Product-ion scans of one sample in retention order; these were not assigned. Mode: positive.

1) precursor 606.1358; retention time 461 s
606.142 ... 100.0%
588.140 ... 5.7%
561.100 ... 5.7%
549.117 ... 5.7%
534.154 ... 5.7%
513.091 ... 5.7%
511.144 ... 5.7%
506.114 ... 8.5%
477.092 ... 44.7%
465.056 ... 5.7%
377.087 ... 5.7%
373.167 ... 5.7%
367.162 ... 5.7%
333.027 ... 5.7%
245.768 ... 2.8%
204.092 ... 2.8%
195.983 ... 2.8%
195.252 ... 2.8%
190.067 ... 2.8%
184.080 ... 8.5%
177.045 ... 2.8%
152.062 ... 5.7%

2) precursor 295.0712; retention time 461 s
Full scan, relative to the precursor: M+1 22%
292.884 ... 50.0%
275.162 ... 50.0%
268.218 ... 50.0%
243.894 ... 50.0%
242.934 ... 100.0%
242.059 ... 50.0%
222.126 ... 50.0%
219.945 ... 50.0%
214.028 ... 50.0%
205.134 ... 42.8%
201.058 ... 50.0%
190.024 ... 50.0%
184.085 ... 50.0%
166.065 ... 50.0%
156.022 ... 50.0%
135.009 ... 50.0%
114.009 ... 50.0%
106.948 ... 50.0%
104.110 ... 50.0%
86.098 ... 50.0%
76.026 ... 50.0%
46.919 ... 50.0%

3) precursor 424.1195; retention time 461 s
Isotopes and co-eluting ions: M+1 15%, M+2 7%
349.081 ... 16.2%
331.071 ... 3.4%
297.057 ... 2.8%
295.072 ... 14.4%
277.059 ... 13.6%
260.037 ... 21.9%
259.050 ... 100.0%
241.036 ... 13.1%
232.034 ... 7.7%
231.051 ... 4.2%
214.024 ... 41.7%
192.039 ... 89.1%
190.024 ... 3.2%
186.026 ... 3.5%
175.011 ... 3.4%
174.029 ... 9.8%
162.026 ... 5.8%
156.016 ... 12.1%
140.020 ... 2.5%
130.055 ... 6.6%
114.003 ... 2.8%
84.048 ... 3.4%

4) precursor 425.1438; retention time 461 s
350.093 ... 20.8%
349.084 ... 20.1%
296.074 ... 18.9%
295.069 ... 17.9%
278.063 ... 16.2%
277.059 ... 33.1%
261.035 ... 25.6%
260.050 ... 90.7%
259.047 ... 100.0%
242.039 ... 18.7%
241.039 ... 15.8%
233.042 ... 10.1%
232.032 ... 11.1%
215.031 ... 32.7%
214.026 ... 47.9%
193.039 ... 36.7%
192.039 ... 89.7%
190.022 ... 8.5%
174.027 ... 10.9%
162.029 ... 8.9%
157.019 ... 9.5%
156.015 ... 19.3%

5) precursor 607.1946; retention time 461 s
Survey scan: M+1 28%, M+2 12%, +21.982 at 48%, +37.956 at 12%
509.107 ... 1.1%
411.111 ... 1.1%
260.053 ... 2.0%
259.047 ... 1.1%
215.037 ... 1.1%
193.043 ... 1.1%
192.043 ... 1.5%
184.080 ... 100.0%
125.003 ... 1.8%
86.103 ... 1.5%

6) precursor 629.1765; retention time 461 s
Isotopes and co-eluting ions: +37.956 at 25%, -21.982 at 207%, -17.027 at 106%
629.179 ... 5.9%
531.105 ... 1.2%
214.121 ... 1.2%
206.063 ... 100.0%
184.080 ... 22.9%
146.986 ... 3.5%
86.099 ... 1.2%

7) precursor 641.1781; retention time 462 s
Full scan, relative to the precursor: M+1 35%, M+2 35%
641.175 ... 100.0%
566.148 ... 55.2%
512.120 ... 83.7%
484.132 ... 16.8%
437.097 ... 28.0%
421.098 ... 11.2%
409.101 ... 28.0%
396.052 ... 11.2%
362.061 ... 22.4%
355.080 ... 32.0%
334.085 ... 16.8%
280.045 ... 11.2%
265.042 ... 11.2%
261.069 ... 11.2%
236.978 ... 11.2%
231.059 ... 16.8%
227.075 ... 11.2%
211.031 ... 11.2%
206.063 ... 40.5%
185.090 ... 11.2%
184.081 ... 16.8%
56.020 ... 11.2%

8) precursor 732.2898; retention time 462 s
714.281 ... 66.7%
641.175 ... 66.7%
634.113 ... 66.7%
566.151 ... 66.7%
529.209 ... 66.7%
512.120 ... 66.7%
456.194 ... 66.7%
327.137 ... 100.0%
256.102 ... 33.3%
240.099 ... 66.7%
233.138 ... 33.3%
231.019 ... 33.3%
226.164 ... 33.3%
224.045 ... 33.3%
220.249 ... 33.3%
213.083 ... 33.3%
205.138 ... 33.3%
202.054 ... 33.3%
184.081 ... 100.0%
180.059 ... 33.3%
179.042 ... 33.3%
72.086 ... 66.7%

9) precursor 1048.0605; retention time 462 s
1048.068 ... 100.0%
891.436 ... 5.0%
786.501 ... 5.0%
732.298 ... 5.0%
652.358 ... 5.0%
504.106 ... 5.0%
483.409 ... 5.0%
420.819 ... 2.5%
411.806 ... 2.5%
375.694 ... 2.5%
373.971 ... 2.5%
367.146 ... 7.5%
351.022 ... 2.5%
305.964 ... 2.5%
277.108 ... 2.5%
276.219 ... 2.5%
269.121 ... 2.5%
236.807 ... 2.5%
235.108 ... 5.0%
230.950 ... 2.5%
219.272 ... 2.5%
204.157 ... 2.5%

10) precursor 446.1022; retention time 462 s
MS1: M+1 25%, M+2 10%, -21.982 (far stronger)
446.107 ... 100.0%
401.084 ... 13.4%
389.087 ... 4.9%
371.071 ... 4.9%
330.074 ... 4.9%
317.055 ... 77.9%
299.031 ... 6.6%
296.100 ... 23.8%
279.067 ... 24.2%
278.091 ... 16.8%
260.029 ... 6.6%
251.072 ... 8.2%
221.057 ... 13.0%
206.062 ... 3.3%
203.047 ... 6.6%
201.032 ... 3.3%
184.075 ... 6.6%
177.068 ... 9.1%
172.998 ... 3.3%
167.046 ... 8.2%
152.038 ... 4.9%
104.109 ... 11.6%

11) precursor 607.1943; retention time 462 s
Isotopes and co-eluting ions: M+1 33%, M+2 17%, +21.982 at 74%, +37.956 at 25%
317.050 ... 1.0%
184.079 ... 100.0%
86.096 ... 1.9%

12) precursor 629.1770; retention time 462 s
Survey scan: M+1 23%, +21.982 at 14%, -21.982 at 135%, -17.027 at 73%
629.174 ... 6.5%
607.342 ... 1.5%
531.088 ... 1.5%
516.368 ... 1.5%
513.074 ... 1.5%
493.146 ... 1.5%
469.920 ... 1.5%
356.180 ... 1.5%
257.967 ... 1.5%
206.064 ... 100.0%
184.077 ... 25.9%
177.036 ... 1.5%
146.987 ... 4.4%
112.052 ... 1.5%
104.114 ... 1.5%
86.096 ... 2.2%
56.909 ... 1.5%

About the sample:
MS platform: ABI Sciex 6600 TripleTOF
Run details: run type: pooled QC; chromatography: Reversed phase; ACQUITY UPLC BEH Amide (100 x 2.1mm,1.7um); sample source: MCF-7 cell; treatment: quality control; material: Breast cancer cells
Data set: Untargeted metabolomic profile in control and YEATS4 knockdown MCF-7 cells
